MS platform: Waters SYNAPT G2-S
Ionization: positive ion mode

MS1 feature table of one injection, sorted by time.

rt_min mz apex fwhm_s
1.77 127.957 2.1e2 5
1.77 262.859 1.8e2 5
1.77 429.238 1.2e2 4
1.77 158.961 1.1e2 9
1.79 209.927 3.8e2 12
1.79 155.974 1.6e2 15
1.79 347.813 1.4e2 10
1.79 93.974 1.4e2 5
1.79 115.965 1.3e2 5
1.79 413.266 1.2e2 5
1.79 303.879 8.4e1 8
1.79 207.982 7.9e1 5
1.80 195.912 4.2e2 16
1.80 166.957 2.4e2 4
1.80 178.907 1.6e2 16
1.82 171.148 2.3e2 10
1.82 323.830 1.3e2 12
1.82 133.928 1.3e2 14
1.82 114.984 1.3e2 10
1.82 132.995 8.0e1 14
1.82 98.986 7.7e1 6
1.82 242.886 7.6e1 5
1.82 187.129 6.8e1 8
1.83 151.921 3.5e2 8
1.83 172.861 7.8e1 8
1.85 131.929 2.4e2 14
1.85 173.870 1.8e2 23
1.85 73.937 1.0e2 12
1.85 152.979 1.0e2 12
1.86 190.934 2.7e2 18
1.86 236.936 1.8e2 16
1.86 168.956 1.1e2 5
1.88 222.958 1.1e2 27
1.91 114.966 2.9e2 9
1.91 124.956 2.4e2 6
1.91 213.886 2.2e2 11
1.91 193.907 2.0e2 7
1.91 70.942 1.6e2 17
1.91 156.889 7.8e1 10
1.94 199.181 2.4e2 8
